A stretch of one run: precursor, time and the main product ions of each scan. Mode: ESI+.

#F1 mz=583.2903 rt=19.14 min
over 30%: [537.2628, 558.0128, 210.1210, 581.3840, 295.1172, 269.1003, 141.0947, 165.0892, 181.0833, 249.1616, 515.2875, 288.1659, 356.0370, 557.9638, 280.8343, 270.0140]
10 to 30%: [341.2803, 355.2574, 135.1119, 161.1126, 281.2742, 335.1419, 137.0628, 256.9958, 248.1188, 422.1436, 323.1190, 580.5971]

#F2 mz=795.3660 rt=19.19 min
over 30%: [705.3455, 171.0552, 287.1501, 750.3297, 115.0642, 749.2830, 139.0752, 760.5809, 137.0486, 749.3445, 99.0418, 251.0143, 305.2065, 123.0767, 193.1437, 209.0713, 253.0741, 99.0794, 403.2209, 373.2344, 626.0290, 612.2291, 219.1142, 272.1682, 203.0704, 512.1558, 174.1016, 293.1642]

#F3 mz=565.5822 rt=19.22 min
over 30%: [282.2802, 310.3104]
10 to 30%: [283.2809, 327.3398, 309.3241, 311.3273, 477.2116, 563.3354]
up to 10%: [281.3007, 563.4026, 299.3033, 428.3386, 283.0840, 455.0500, 329.3303, 353.1183, 364.1487, 419.9811, 481.0835, 126.0935, 249.1228, 296.9207, 145.1044, 315.9505, 218.0565, 385.2292, 149.1052, 321.2454]

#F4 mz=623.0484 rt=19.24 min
over 30%: [540.0068, 477.9907, 558.0195]
10 to 30%: [475.9950, 393.9679, 415.9720, 455.9882, 413.9782, 331.9534, 541.0093, 289.9444]
up to 10%: [351.9605, 457.9803, 290.9290, 395.9641, 291.9394, 478.9933, 125.9914, 391.9714, 269.9409, 311.9479, 411.9794, 373.9674, 559.0192, 290.0073]

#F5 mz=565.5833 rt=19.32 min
over 30%: [282.2784, 310.3100]
10 to 30%: [311.3148, 283.2849, 281.2884, 299.3048, 309.3386]
up to 10%: [477.2123, 310.2650, 207.0981, 205.1462, 312.9431, 315.1897, 562.4400, 456.0947, 327.3344, 254.0800, 359.9229, 338.2005, 126.0904, 280.2598, 285.2156, 322.1613, 163.9630, 206.0902, 112.0454, 276.1492, 123.0412]

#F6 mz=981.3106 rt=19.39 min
over 30%: [355.0678, 299.0613, 429.0858, 239.0935, 356.0698, 357.0671, 359.0262]
10 to 30%: [225.0431, 430.0872, 221.0793, 415.0391, 503.1070, 281.0541, 167.0519, 300.0640, 240.0927, 504.1018, 373.0798, 431.0998, 223.0637, 301.0578, 226.0460, 417.0368, 360.0268]
up to 10%: [285.0091, 418.9835, 371.1095, 361.0302]

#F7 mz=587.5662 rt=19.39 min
over 30%: [558.0193]
10 to 30%: [289.0707, 305.0790, 413.9753, 165.0899, 422.1866, 249.1835, 246.9157, 251.0952, 586.0511, 289.1531, 123.0786, 173.1309, 232.0531, 299.2575, 571.5162, 275.0598, 279.2388, 319.2278, 263.1551, 464.1985, 584.5468, 584.3173, 207.1032, 287.0916, 204.0645, 285.9617, 557.9575]

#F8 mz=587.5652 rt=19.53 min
over 30%: [558.0156, 357.1422, 181.0839, 132.9868, 320.2914, 548.6083, 161.0803, 584.2847, 440.1275, 585.5718, 287.1479, 132.0747, 254.0081, 526.4056, 167.0728, 123.0848, 173.0785, 232.0233, 261.0691, 322.3116, 319.2994, 245.1101, 352.1088, 387.2371, 493.1783, 311.9552, 319.2143, 189.0868]

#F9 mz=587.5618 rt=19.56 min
over 30%: [586.0460, 305.2480, 322.1703, 257.2004, 558.0081, 110.0615, 184.9655, 112.0777, 569.3739, 245.1886, 322.3007, 325.0315, 432.2591, 359.1625, 391.1885, 293.1768, 247.0115, 312.1512, 222.9682, 552.0859, 279.1593, 297.0024, 323.2542, 229.0440, 284.0862, 385.2626, 391.9731, 414.1085]

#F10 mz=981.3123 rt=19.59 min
over 30%: [355.0699, 299.0628, 239.0950, 429.0882, 359.0312, 430.0947]
10 to 30%: [225.0432, 360.0298, 167.0559, 301.0533, 503.1080, 415.0360, 300.0562, 168.0592, 221.0820, 356.0727, 504.1134, 416.0378, 341.0261, 313.1135, 357.0657, 361.0285, 373.0821, 342.0158]
up to 10%: [507.1192, 431.0583, 147.0690, 563.0758]

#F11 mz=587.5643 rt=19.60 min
over 30%: [197.0781, 305.2408, 278.0748, 123.0355, 558.0124, 286.1060, 305.0902, 261.1482, 489.2752, 585.3535, 586.0458, 555.3655, 295.1505, 312.2198, 137.0584, 207.0107, 234.0557, 237.1859, 405.1440, 379.1606, 207.1081, 269.1217, 432.2230, 301.1005, 393.9809, 249.1604, 388.3129, 437.0161]

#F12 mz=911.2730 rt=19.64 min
over 30%: [554.0095]
10 to 30%: [909.4068]
up to 10%: [555.0173, 909.6085, 373.7009, 239.0892, 322.0617, 95.0863, 111.0808, 225.0398, 595.1508, 197.1613, 301.0750, 909.4719, 301.0522, 208.0054, 221.0814]

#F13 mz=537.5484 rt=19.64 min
over 30%: [282.2772, 299.3033]
10 to 30%: [281.2900]
up to 10%: [461.2567, 300.3068, 301.0598, 461.2872, 299.0627, 310.3093, 211.2064, 305.0824, 519.5491, 285.1749, 205.7581, 349.2397, 223.0707, 241.1109, 141.0925, 265.1097, 286.0455, 421.2539, 232.0167, 326.3059, 468.1815, 499.2156, 294.0536, 409.1346, 175.9777]

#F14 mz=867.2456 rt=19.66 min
over 30%: [554.0075]
10 to 30%: [103.0750, 555.0127]
up to 10%: [686.0980, 235.0602, 355.1527, 235.1653, 173.1017, 198.9267, 556.0051, 280.1286, 277.1087, 686.0508, 254.8325, 359.2202, 140.9556, 323.1407, 599.5208, 205.0524, 302.8170, 120.0119, 279.1340, 181.1222, 481.3449, 850.1952, 261.1133, 277.0691, 642.0685]

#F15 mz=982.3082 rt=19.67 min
over 30%: [299.0603, 429.0902, 355.0699, 239.0955, 356.0706, 359.0220]
10 to 30%: [415.0379, 503.1134, 167.0537, 225.0434, 430.0858, 221.0840, 281.0547, 301.0646, 361.0322, 300.0650, 342.0050, 504.1003, 360.0266, 313.1100, 344.9852, 369.1200, 357.0600, 240.0988]
up to 10%: [295.1038, 431.0825, 432.0929, 169.0576]

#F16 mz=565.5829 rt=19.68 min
over 30%: [282.2812, 310.3111]
10 to 30%: [283.2815, 309.3274, 281.2967, 311.3144, 299.3083]
up to 10%: [327.3347, 193.0824, 312.3242, 300.3130, 386.1356, 477.2126, 311.9362, 224.0288, 297.9427]

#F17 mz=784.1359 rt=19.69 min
over 30%: [286.1621, 184.0706, 185.0792, 623.8727, 103.0756, 229.1001, 463.0155, 213.1096, 553.9998, 327.1537, 581.0569, 376.1195, 609.1500, 135.0451, 123.0369, 141.0941, 254.9528, 435.3025, 669.5146, 769.1776, 245.0043]
10 to 30%: [141.0600, 468.4036, 131.0069, 227.1308, 229.0595, 722.5981, 185.8911]

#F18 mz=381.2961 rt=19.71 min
over 30%: [336.2220, 291.1760, 279.1713, 337.2314, 234.1093]
10 to 30%: [112.0737, 126.0908, 235.1125, 292.1697, 293.1813, 178.1208, 236.1293, 263.1373, 245.1592, 178.0948, 281.2101, 197.0028, 177.0923, 280.1721, 352.2640, 209.0751, 125.0899, 206.1749, 135.0804, 238.1434, 205.1310, 219.1389, 187.0687]

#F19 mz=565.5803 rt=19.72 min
over 30%: [282.2789, 310.3091]
10 to 30%: [311.3160, 299.3062, 283.2827, 327.3351, 300.3036, 309.3260]
up to 10%: [281.2925, 328.3367, 565.5797, 315.9413, 283.1149]

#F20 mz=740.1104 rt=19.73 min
over 30%: [242.1371, 185.0782, 202.0830, 125.0574]
10 to 30%: [737.5055, 141.0493, 369.2409, 170.0967, 259.1090, 272.9937, 96.0909, 611.3558, 572.1519, 479.0399, 713.0785, 346.9783, 680.9911, 415.2597, 229.0219, 115.0694, 144.0341, 175.1016, 246.0915, 294.2140, 271.1462, 271.1165, 139.0360, 622.2669]

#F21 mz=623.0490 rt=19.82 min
over 30%: [540.0050, 558.0153, 477.9908]
10 to 30%: [393.9713, 475.9944, 455.9888, 415.9739, 413.9791, 331.9600, 541.0107]
up to 10%: [351.9590, 333.9510, 457.9831, 291.9382, 290.9238, 353.9543, 373.9612, 289.9481, 287.9497, 478.9912, 349.9673, 559.0287]

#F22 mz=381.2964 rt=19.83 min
over 30%: [336.2301, 291.1696, 234.1112, 112.0730]
10 to 30%: [337.2224, 180.0951, 334.2095, 180.0824, 279.1689, 126.0895, 157.1317, 236.1421, 150.0947]
up to 10%: [206.1119, 293.1920, 226.1589, 165.0896, 152.1514, 343.2272, 181.0403, 364.1476, 235.2404, 123.1130, 135.1148, 338.3757, 182.1076, 193.0611, 306.2099]

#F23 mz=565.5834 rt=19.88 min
over 30%: [310.3102, 282.2785]
10 to 30%: [311.3148, 309.3286, 299.3074, 283.2824, 327.3383]
up to 10%: [281.2962, 300.3053]

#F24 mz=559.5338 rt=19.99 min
over 30%: [299.0632, 301.0586, 287.0091, 303.0527, 153.1321, 358.0933, 225.0589, 223.1167, 265.1443, 377.2655, 158.9866, 357.0640, 247.1370, 285.0175, 299.1585, 103.0081, 233.0088, 101.0741, 307.1928, 401.2080, 381.0158, 483.0063, 223.0629, 512.3903, 357.1495, 445.2735, 181.0908, 455.2234]

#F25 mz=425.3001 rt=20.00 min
over 30%: [382.2361, 423.1289, 207.0965, 273.8428, 126.0890, 316.1300, 273.1304, 223.0883, 281.1086, 336.2285, 243.1166, 382.2772, 295.1447, 379.2233, 222.0173, 339.1860, 410.2627, 294.0674, 217.0509, 298.1562, 407.0262, 171.0077, 319.0136, 237.1076, 381.2431, 211.0394, 279.0471, 302.1603]

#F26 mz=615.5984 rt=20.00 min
over 30%: [559.5068, 226.9528, 255.0620, 304.0388, 117.0883, 251.0353, 574.9955, 302.2003, 277.0692, 345.0258, 560.1251, 271.1810, 216.9252, 175.0350, 329.1925, 214.9965, 559.4452, 427.2159, 159.0004, 345.2333, 210.0702, 613.5533, 204.1171, 571.3239, 187.0153, 414.1832, 177.0107, 385.2114]

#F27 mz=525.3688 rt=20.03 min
over 30%: [522.5955, 251.0342, 427.3221, 132.9876, 523.5970, 147.0059]
10 to 30%: [123.0418, 261.0324, 428.3217, 137.0593, 200.9580, 341.2304, 447.2950, 233.1751, 273.1380, 181.0745, 217.0122, 522.3121, 192.0787, 469.3907, 337.0951, 368.1649, 391.2451, 445.3720, 477.1135, 248.0951, 367.1429, 222.9510]

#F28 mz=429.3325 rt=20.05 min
over 30%: [158.9624, 427.2974, 382.2363, 298.1638, 226.9469]
10 to 30%: [169.1287, 191.1796, 215.1396, 311.2989, 251.1558, 163.0728, 137.0746, 231.1944, 132.9858, 317.9923, 221.1606, 168.1210, 221.1944, 231.0967, 124.1683, 250.1113, 128.9602, 185.1093, 235.0145, 246.0088, 176.0625, 412.9766, 368.2244]

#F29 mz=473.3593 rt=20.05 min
over 30%: [471.3241]
10 to 30%: [121.0632, 169.1022, 371.2435, 217.0848, 212.0960, 414.1836, 203.0610, 135.0377, 183.9928, 249.1074, 242.1185, 162.0526, 359.1679, 203.0278, 286.2686, 162.9964, 372.1042, 219.0656, 275.1158, 453.9860, 278.1616, 261.9214]

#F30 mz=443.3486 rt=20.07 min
over 30%: [251.0305, 312.1817, 394.2523, 399.2287, 197.0919, 396.2746, 441.3309, 175.0648, 252.0303, 238.1472]
10 to 30%: [149.0915, 173.0782, 118.9758, 317.1977, 173.0201, 148.0838, 226.1416, 223.0620, 175.0345, 341.1922, 130.0640, 146.9968, 132.9870, 155.1081, 229.1530, 239.0120, 315.1953, 351.6929]

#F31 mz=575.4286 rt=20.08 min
over 30%: [573.3917, 573.5267, 251.0327, 234.0050, 342.9789, 307.0396, 239.0086, 176.0633, 251.1291, 191.1072, 227.1246, 486.4000, 237.1206, 186.9973, 270.2401, 162.9490, 443.0334, 182.1913]
10 to 30%: [175.0302, 172.0352, 327.0504, 487.3785, 304.1956, 386.0795, 205.0422, 302.9578, 381.1274, 186.0104]

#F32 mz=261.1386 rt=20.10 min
over 30%: [124.0842, 200.1225, 259.1523, 146.0532, 174.1112, 158.0744, 110.0576, 199.0759]

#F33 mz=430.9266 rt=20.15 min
over 30%: [158.9658, 226.9497]
10 to 30%: [429.2947]
up to 10%: [371.1683, 243.0745, 227.0041, 208.1361, 171.0068, 401.2124, 324.2604]

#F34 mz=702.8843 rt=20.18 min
over 30%: [226.9513]
10 to 30%: [362.9254, 158.9627]
up to 10%: [294.9411, 251.0321]

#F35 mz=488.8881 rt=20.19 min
over 30%: [487.3647, 226.9508]
10 to 30%: [216.9222, 158.9617]
up to 10%: [444.3436, 218.9246, 216.8530, 131.0058, 174.0960, 227.0339, 159.9808, 147.0004, 217.0733, 282.1698, 148.9334]

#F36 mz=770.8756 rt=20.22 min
over 30%: [226.9511]
10 to 30%: [362.9277, 430.9143, 158.9637]
up to 10%: [294.9359, 363.9318]

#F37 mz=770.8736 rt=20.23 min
over 30%: [226.9509]
10 to 30%: [362.9285, 158.9657, 430.9118]
up to 10%: [294.9337]

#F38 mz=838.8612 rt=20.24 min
over 30%: [226.9519, 362.9261, 430.9151]
up to 10%: [294.9393, 158.9635, 587.5535, 498.9005, 227.9527, 566.8905]

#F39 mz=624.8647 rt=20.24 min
over 30%: [622.0276]
10 to 30%: [226.9517, 623.0335, 216.9227, 540.0037, 158.9637]
up to 10%: [218.9198, 477.9905]

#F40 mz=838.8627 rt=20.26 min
over 30%: [226.9519, 362.9269]
10 to 30%: [430.9160]
up to 10%: [294.9375, 498.9020, 158.9633, 227.9556, 566.8935]

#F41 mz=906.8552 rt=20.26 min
over 30%: [226.9513, 362.9265, 430.9095]
10 to 30%: [498.9007, 294.9382, 158.9638]
up to 10%: [566.8877, 587.5500, 431.9105, 642.8184]

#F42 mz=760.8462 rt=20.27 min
over 30%: [226.9513, 216.9206, 352.8976]
10 to 30%: [420.8836, 430.9207, 362.9275, 218.9221, 354.9005, 158.9613]
up to 10%: [422.8933, 284.9110, 294.9391, 691.5095, 251.0269, 608.8832, 353.8971, 286.9127, 101.0731, 673.5022, 692.5075, 372.9532]

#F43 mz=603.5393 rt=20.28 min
over 30%: [226.9486, 200.9484, 601.5076, 216.9217]
10 to 30%: [601.5453, 601.4646, 371.2421, 198.8631, 259.2074, 447.4640, 560.2759, 331.0460, 101.1049, 293.1692, 465.0101, 557.4951, 317.1916, 283.0192, 539.0196, 123.0434, 242.2785, 266.9858, 204.0567, 367.1116, 356.1385, 149.1297, 201.2550, 197.0786]

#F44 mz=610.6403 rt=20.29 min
over 30%: [282.2787, 310.3110, 327.3389, 565.5627, 299.3053, 281.2924]
10 to 30%: [309.3250, 283.2788, 311.3145, 200.9525, 328.3477, 566.5640]
up to 10%: [355.0725, 336.9314, 226.9544, 300.3002, 284.2776, 567.5727, 158.9658]

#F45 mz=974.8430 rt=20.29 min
over 30%: [226.9505, 430.9122, 362.9216]
10 to 30%: [566.8865, 294.9408, 498.8994, 158.9641]
up to 10%: [216.9243, 377.2462, 634.8823, 587.5477, 420.8813, 354.8908, 363.9348, 432.9099, 429.1057]

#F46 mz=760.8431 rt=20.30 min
over 30%: [226.9532, 216.9208]
10 to 30%: [352.8982, 420.8822, 158.9601, 362.9251, 218.9191, 691.4999, 284.9126]
up to 10%: [200.9499, 354.9015, 422.8728, 430.9151, 692.5115, 421.8864, 713.4913, 217.0739, 757.4739, 587.5705, 282.9911, 410.8557, 184.0728, 756.9922, 674.5134, 673.4945, 727.4669]

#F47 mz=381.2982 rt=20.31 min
over 30%: [291.1705, 336.2281, 234.1092]
10 to 30%: [337.2279, 292.1733, 279.1690, 112.0757, 180.1026]
up to 10%: [236.1248, 178.0876, 225.1606, 322.2078, 157.1339, 263.1366, 168.1034, 293.1767, 263.1689, 280.1738, 235.1309, 291.1325, 127.0926, 145.0199, 264.1480, 224.0926, 126.0898, 123.1167, 175.0360]

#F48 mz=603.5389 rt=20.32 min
over 30%: [226.9483, 198.9588, 218.9176, 601.5326, 200.9521, 294.9398, 193.9840, 234.8875, 601.5073, 601.6159, 600.5938, 233.1687, 601.4265, 586.9973, 176.0598, 339.0202, 373.2203, 169.0055, 274.1142, 284.9147, 388.2356, 215.1289, 108.9476, 254.9800, 273.1575, 146.9783, 344.8617, 469.0260]

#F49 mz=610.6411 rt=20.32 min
over 30%: [282.2782, 310.3102, 299.3062, 327.3371]
10 to 30%: [565.5652, 311.3136, 281.2962, 200.9514, 309.3240, 566.5679, 283.2815]
up to 10%: [300.3056, 328.3444, 226.9504, 567.5775]

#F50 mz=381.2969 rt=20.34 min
over 30%: [336.2290, 291.1701]
10 to 30%: [234.1127, 126.0916, 279.1689, 292.1732, 337.2332, 225.1595, 112.0746, 320.1986]
up to 10%: [236.1277, 263.1304, 178.0829, 308.2051, 180.1045, 292.2110, 265.1513, 321.2058, 179.1206, 179.0694, 169.1074, 180.1246, 263.1854, 322.2040, 264.1470, 98.0603, 261.1546, 306.1867]

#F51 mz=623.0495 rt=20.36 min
over 30%: [540.0063, 477.9913, 558.0168]
10 to 30%: [393.9688, 226.9520, 475.9970, 216.9223, 455.9908, 413.9769, 331.9560, 415.9705, 559.0192, 158.9659]
up to 10%: [541.0139, 373.9654, 125.9902, 351.9673, 411.9749, 457.9786, 352.8938, 204.9733, 167.9963, 329.9603, 391.9821, 269.9320, 291.9459, 333.9683, 371.9685]

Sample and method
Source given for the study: Colostethus panamansis
Acquired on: maXis
Sample: setting: ventral skin; medium: R2A broth; extract: ethyl acetate
Study: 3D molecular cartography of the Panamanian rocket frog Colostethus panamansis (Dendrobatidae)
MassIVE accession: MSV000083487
